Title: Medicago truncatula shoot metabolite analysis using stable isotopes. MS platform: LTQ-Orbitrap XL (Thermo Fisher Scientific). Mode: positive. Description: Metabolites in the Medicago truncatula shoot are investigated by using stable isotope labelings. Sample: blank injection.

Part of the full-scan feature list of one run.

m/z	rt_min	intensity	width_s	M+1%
302.197	34.84	4.0e4	43	-
383.204	34.84	2.7e4	281	-
435.251	34.84	2.5e4	406	-
330.228	34.84	2.3e4	43	-
524.307	34.84	1.6e4	88	-
522.292	34.84	1.5e4	74	-
243.178	34.84	1.4e4	62	-
462.307	34.84	1.4e4	172	-
399.768	34.84	1.0e4	21	-
343.173	34.88	1.9e4	71	-
200.337	34.88	1.7e4	65	-
269.175	34.88	1.6e4	283	-
427.231	34.88	1.6e4	164	-
337.235	34.88	1.4e4	40	-
271.154	34.88	1.4e4	407	-
187.003	34.88	1.3e4	102	-
409.202	34.88	1.2e4	28	-
121.101	34.88	1.2e4	56	-
338.218	34.88	1.1e4	9	-
271.209	34.88	9.8e3	33	-
395.168	34.88	9.7e3	57	-
508.276	34.92	1.3e4	86	-
144.982	34.92	1.2e4	77	-
799.569	34.92	1.1e4	55	-
363.202	34.92	1.1e4	43	-
812.543	34.92	1.1e4	45	-
184.986	34.92	1.1e4	14	-
341.197	34.92	1.1e4	26	-
564.338	34.92	9.6e3	17	-
185.154	34.92	9.6e3	26	-
261.149	34.92	8.8e3	17	-
356.234	35.00	1.6e4	350	-
241.144	35.00	1.3e4	33	-
589.351	35.00	8.9e3	24	-
299.186	35.03	1.0e4	21	-
223.170	35.03	9.7e3	21	-
285.170	35.07	1.8e4	54	-
336.311	35.07	1.3e4	144	-
293.136	35.07	1.3e4	14	-
251.128	35.07	1.3e4	19	-
227.983	35.07	1.1e4	14	-
113.060	35.11	2.4e4	857	-
375.257	35.11	2.2e4	875	-
390.241	35.11	1.7e4	69	-
239.165	35.11	1.5e4	105	-
343.212	35.11	1.5e4	61	-
210.128	35.11	1.2e4	24	-
585.289	35.11	1.1e4	26	-
528.302	35.11	1.1e4	21	-
307.152	35.11	1.1e4	28	-
255.196	35.11	1.1e4	19	-
1121.998	35.11	1.1e4	9	-
179.107	35.11	1.0e4	19	-
188.614	35.11	8.9e3	26	-
417.246	35.15	2.4e4	23	-
382.247	35.15	2.2e4	92	-
241.180	35.15	1.4e4	116	-
229.143	35.15	1.2e4	90	-
282.131	35.15	1.2e4	28	-
834.522	35.15	1.1e4	61	-
468.377	35.15	9.8e3	26	-
490.302	35.19	1.2e4	61	-
374.244	35.19	1.1e4	21	-
271.190	35.19	1.1e4	19	-
362.254	35.23	2.0e4	295	-
406.335	35.23	1.2e4	19	-
854.567	35.23	1.1e4	37	-
390.286	35.23	1.1e4	37	-
290.160	35.23	1.0e4	21	-
392.301	35.27	2.0e4	312	-
404.229	35.27	1.7e4	235	-
444.300	35.27	1.1e4	19	-
417.210	35.27	9.0e3	9	-
402.249	35.31	1.7e4	385	-
364.197	35.31	1.3e4	68	-
564.339	35.31	1.0e4	33	-
271.209	35.31	9.8e3	16	-
399.768	35.35	1.2e4	31	-
395.265	35.35	1.1e4	21	-
248.144	35.35	1.1e4	28	-
360.202	35.39	1.6e4	214	-
125.071	35.43	1.3e4	26	-
468.281	35.43	1.1e4	28	-
482.260	35.43	1.0e4	58	-
255.196	35.43	9.9e3	30	-
528.302	35.46	1.3e4	9	-
337.163	35.46	1.2e4	61	-
391.252	35.46	1.1e4	173	-
591.300	35.46	9.2e3	14	-
437.215	35.50	1.5e4	90	-
111.081	35.50	1.4e4	306	-
788.545	35.50	1.4e4	35	-
806.556	35.50	1.3e4	59	-
418.281	35.50	1.2e4	72	-
409.220	35.54	1.5e4	198	-
153.091	35.54	1.2e4	306	-
290.197	35.54	1.2e4	54	-
396.260	35.54	9.8e3	42	-
288.217	35.54	9.5e3	23	-
210.964	35.58	1.2e4	26	-
595.362	35.58	1.1e4	32	-
548.307	35.58	8.8e3	19	-
227.983	35.62	1.3e4	26	-
283.154	35.66	1.3e4	23	-
427.194	35.66	1.3e4	154	-
469.314	35.66	1.2e4	23	-
289.165	35.66	1.0e4	21	-
298.163	35.66	9.9e3	30	-
460.292	35.66	9.6e3	19	-
324.202	35.70	4.1e4	37	-
399.768	35.70	1.4e4	12	-
188.621	35.70	8.9e3	39	-
379.173	35.74	1.2e4	35	-
288.181	35.74	1.1e4	23	-
589.351	35.74	1.1e4	58	-
376.234	35.77	4.1e4	611	-
224.064	35.77	3.1e4	19	-
225.061	35.77	2.1e4	14	-
501.268	35.77	1.8e4	161	-
873.481	35.77	1.4e4	110	-
468.281	35.77	1.2e4	32	-
253.217	35.77	1.2e4	79	-
591.300	35.77	1.1e4	32	-
339.235	35.81	3.0e4	409	-
411.200	35.81	1.2e4	100	-
311.186	35.81	1.2e4	26	-
257.193	35.81	1.1e4	32	-
910.530	35.81	9.4e3	9	-
473.236	35.85	1.5e4	62	-
415.249	35.85	1.3e4	147	-
487.216	35.85	1.1e4	23	-
358.296	35.85	1.0e4	34	-
112.018	35.89	1.4e4	28	-
293.173	35.89	1.2e4	32	-
188.628	35.89	1.2e4	175	-
217.105	35.89	1.1e4	84	-
377.292	35.89	1.1e4	49	-
587.305	35.89	9.6e3	21	-
504.281	35.89	9.1e3	41	-
337.274	35.93	1.5e4	56	-
571.273	35.93	1.3e4	69	-
144.077	35.93	1.3e4	60	-
464.250	35.93	1.2e4	61	-
331.321	35.93	1.1e4	21	-
195.138	35.93	1.1e4	19	-
480.281	35.97	2.2e4	302	-
349.199	35.97	1.6e4	236	-
758.596	35.97	1.3e4	23	-
585.289	35.97	1.2e4	39	-
248.144	35.97	1.2e4	28	-
330.228	35.97	1.2e4	21	-
531.242	36.01	1.4e4	147	-
485.236	36.01	1.3e4	16	-
302.153	36.01	1.2e4	41	-
337.163	36.01	1.2e4	30	-
381.236	36.01	1.1e4	16	-
227.165	36.01	1.0e4	16	-
817.580	36.01	9.9e3	37	-
423.200	36.04	1.6e4	285	-
786.588	36.04	1.6e4	25	-
356.218	36.04	1.5e4	28	-
403.194	36.04	1.4e4	76	-
394.746	36.04	1.3e4	21	-
520.341	36.04	1.3e4	126	-
272.151	36.04	1.3e4	32	-
211.170	36.04	1.2e4	16	-
452.286	36.04	1.1e4	16	-
316.285	36.08	3.4e4	9	-
273.254	36.08	2.5e4	18	-
512.307	36.08	1.3e4	188	-
398.243	36.08	1.2e4	25	-
504.318	36.08	1.0e4	18	-
255.232	36.12	1.3e4	32	-
468.377	36.12	1.2e4	18	-
344.207	36.12	9.9e3	23	-
337.235	36.16	1.4e4	86	-
345.152	36.16	1.3e4	79	-
199.988	36.16	1.1e4	11	-
379.228	36.16	1.1e4	32	-
387.221	36.16	1.1e4	16	-
188.084	36.20	2.5e4	9	-
457.241	36.20	1.4e4	194	-
594.349	36.20	1.3e4	43	-
489.232	36.20	1.1e4	28	-
269.175	36.23	1.3e4	41	-
427.195	36.23	1.3e4	20	-
391.252	36.23	1.0e4	27	-
422.276	36.27	1.6e4	259	-
139.076	36.27	1.5e4	216	-
492.318	36.27	1.3e4	25	-
327.217	36.31	1.6e4	302	-
513.268	36.31	1.5e4	193	-
332.244	36.31	1.1e4	29	-
764.545	36.31	1.0e4	20	-
284.295	36.31	9.9e3	18	-
188.609	36.31	9.6e3	62	-
267.159	36.31	9.6e3	34	-
636.388	36.35	1.8e4	130	-
437.746	36.35	1.3e4	46	-
462.307	36.35	1.2e4	52	-
569.357	36.38	2.3e4	16	-
145.123	36.38	2.1e4	11	-
309.207	36.38	1.8e4	247	-
281.095	36.38	1.5e4	11	-
243.178	36.38	1.5e4	69	-
768.567	36.38	1.3e4	23	-
377.292	36.38	1.3e4	63	-
127.112	36.38	1.2e4	20	-
596.365	36.38	1.2e4	23	-
608.393	36.38	1.1e4	18	-
253.180	36.38	1.1e4	34	-
374.254	36.38	1.1e4	11	-
404.265	36.42	3.0e4	509	-
337.220	36.42	2.2e4	192	-
119.014	36.42	2.1e4	100	-
171.102	36.42	1.5e4	74	-
464.250	36.42	1.4e4	72	-
276.175	36.42	1.4e4	59	-
381.236	36.42	1.3e4	22	-
271.209	36.42	1.3e4	43	-
603.367	36.42	1.2e4	47	-
419.316	36.42	1.2e4	29	-
384.263	36.46	1.6e4	41	-
674.440	36.46	1.4e4	47	-
806.556	36.46	1.3e4	54	-
332.280	36.46	1.3e4	35	-
851.549	36.46	1.3e4	37	-
329.233	36.46	1.1e4	11	-
730.539	36.46	1.0e4	18	-
267.236	36.49	1.9e4	9	-
788.545	36.49	1.2e4	35	-
436.310	36.53	2.0e4	308	-
651.444	36.53	1.3e4	18	-
229.143	36.53	1.1e4	59	-
598.373	36.53	1.1e4	20	-
358.223	36.57	1.4e4	92	-
650.404	36.57	1.3e4	39	-
239.165	36.57	1.1e4	44	-
210.964	36.57	1.1e4	29	-
251.128	36.61	1.8e4	9	-
634.381	36.61	1.5e4	31	-
155.143	36.61	1.4e4	43	-
121.101	36.61	1.2e4	20	-
112.018	36.61	1.1e4	27	-
393.232	36.64	1.4e4	18	-
215.128	36.64	1.2e4	24	-
115.076	36.68	1.6e4	120	-
325.162	36.68	1.5e4	52	-
364.197	36.68	1.5e4	24	-
520.341	36.68	1.4e4	40	-
584.329	36.68	1.1e4	20	-
353.230	36.72	2.1e4	170	-
717.436	36.72	1.2e4	20	-
272.222	36.76	2.9e4	9	-
257.194	36.76	1.6e4	65	-
352.197	36.76	1.2e4	59	-
775.569	36.76	1.1e4	49	-
292.206	36.76	1.1e4	27	-
431.189	36.76	1.0e4	28	-
394.746	36.80	1.5e4	20	-
179.064	36.80	1.2e4	31	-
746.505	36.80	1.2e4	38	-
386.254	36.83	1.6e4	12	-
283.191	36.83	1.4e4	28	-
197.118	36.83	1.2e4	28	-
188.611	36.83	1.2e4	63	-
267.269	36.87	1.5e4	472	-
418.281	36.87	1.5e4	16	-
211.133	36.87	1.4e4	77	-
224.186	36.87	1.3e4	38	-
495.258	36.87	1.3e4	16	-
416.265	36.87	1.2e4	34	-
526.287	36.87	1.2e4	56	-
302.153	36.90	1.5e4	34	-
427.231	36.90	1.3e4	8	-
214.647	36.90	1.3e4	38	-
720.467	36.90	1.2e4	15	-
115.112	36.93	2.6e4	20	-
333.159	36.93	1.9e4	14	-
595.361	36.93	1.6e4	60	-
481.242	36.93	1.3e4	54	-
489.232	36.93	1.3e4	65	-
229.143	36.93	1.3e4	8	-
731.487	36.93	1.3e4	18	-
478.302	36.96	2.5e4	455	-
564.339	36.96	2.1e4	47	-
200.342	36.96	2.1e4	103	-
188.631	36.96	1.5e4	142	-
188.613	36.96	1.4e4	399	-
374.254	36.96	1.4e4	51	-
117.091	36.96	1.3e4	12	-
188.616	36.96	1.3e4	428	-
337.274	36.96	1.1e4	23	-
188.646	36.96	1.1e4	16	-
801.366	36.96	1.1e4	23	-
540.303	36.99	1.5e4	98	-
815.564	36.99	1.4e4	23	-
466.302	36.99	1.4e4	16	-
787.481	36.99	1.2e4	43	-
188.606	36.99	9.3e3	16	-
699.487	37.03	1.5e4	25	-
842.523	37.03	1.4e4	69	-
387.199	37.03	1.3e4	29	-
450.234	37.03	1.1e4	18	-
852.597	37.03	1.0e4	36	-
407.256	37.06	3.0e4	490	-
343.212	37.06	1.6e4	35	-
285.225	37.06	1.0e4	40	-
112.029	37.10	3.1e4	481	-
406.263	37.10	1.5e4	230	-
352.197	37.10	1.3e4	30	-
722.471	37.10	1.3e4	74	-
469.205	37.10	1.3e4	99	-
125.071	37.10	1.1e4	28	-
123.092	37.13	1.6e4	39	-
389.236	37.13	1.6e4	621	-
427.195	37.13	1.5e4	46	-
292.206	37.13	1.3e4	18	-
414.238	37.13	1.2e4	11	-
226.159	37.13	1.2e4	17	-
213.149	37.17	1.7e4	37	-
341.197	37.17	1.0e4	11	-
418.244	37.21	3.2e4	305	-
272.151	37.21	1.7e4	30	-
487.216	37.21	1.6e4	80	-
181.123	37.21	1.5e4	86	-
107.070	37.21	1.5e4	36	-
179.107	37.21	1.4e4	11	-
532.313	37.21	1.3e4	37	-
144.077	37.21	1.1e4	29	-
285.170	37.21	1.1e4	20	-
215.128	37.21	1.0e4	18	-
100.112	37.21	9.8e3	20	-
849.514	37.21	9.6e3	11	-
587.305	37.24	1.2e4	27	-
748.513	37.24	1.1e4	20	-
437.215	37.24	1.1e4	20	-
495.258	37.24	1.1e4	11	-
751.541	37.24	1.1e4	35	-
358.223	37.24	1.0e4	15	-
325.202	37.28	1.9e4	124	-
253.180	37.28	1.5e4	35	-
629.315	37.28	1.3e4	37	-
513.232	37.28	1.2e4	11	-
352.233	37.28	1.2e4	31	-
568.362	37.28	1.1e4	24	-
910.530	37.32	1.6e4	133	-
418.299	37.32	1.4e4	18	-
819.596	37.32	1.1e4	26	-
353.158	37.35	1.9e4	212	-
283.191	37.35	1.8e4	55	-
539.283	37.35	1.2e4	24	-
280.206	37.39	1.3e4	88	-
415.249	37.39	1.3e4	83	-
229.143	37.39	1.0e4	13	-
589.351	37.43	1.2e4	18	-
205.642	37.46	3.0e4	116	-
348.239	37.46	1.5e4	45	-
815.564	37.46	1.0e4	28	-
390.213	37.50	1.7e4	413	-
295.152	37.50	1.4e4	35	-
388.234	37.50	1.3e4	113	-
276.175	37.50	1.3e4	18	-
501.268	37.50	1.2e4	35	-
354.319	37.50	1.2e4	22	-
329.197	37.50	1.1e4	44	-
522.292	37.54	2.1e4	392	-
318.228	37.54	1.4e4	29	-
271.154	37.54	1.3e4	41	-
269.175	37.54	1.2e4	24	-
314.269	37.54	1.1e4	31	-
289.165	37.54	1.0e4	33	-
347.207	37.57	2.4e4	13	-
470.333	37.57	2.0e4	28	-
636.388	37.57	1.9e4	87	-
392.265	37.57	1.9e4	74	-
374.245	37.57	1.1e4	20	-
470.260	37.57	1.1e4	24	-
434.239	37.61	2.2e4	663	-
446.276	37.61	1.8e4	242	-
522.328	37.61	1.7e4	231	-
143.107	37.61	1.5e4	120	-
596.365	37.61	1.3e4	63	-
271.209	37.61	1.3e4	29	-
369.225	37.65	4.0e4	299	-
432.260	37.65	2.5e4	291	-
468.281	37.65	1.8e4	44	-
360.202	37.65	1.7e4	76	-
215.126	37.65	1.6e4	35	-
688.464	37.65	1.4e4	48	-
439.195	37.65	1.3e4	158	-
415.249	37.65	1.2e4	20	-
144.077	37.65	1.1e4	26	-
262.159	37.65	1.0e4	18	-
411.770	37.68	2.2e4	100	-
576.820	37.68	1.7e4	22	-
578.318	37.68	1.4e4	24	-
188.606	37.68	9.7e3	48	-
197.118	37.72	1.4e4	35	-
513.232	37.72	1.4e4	52	-
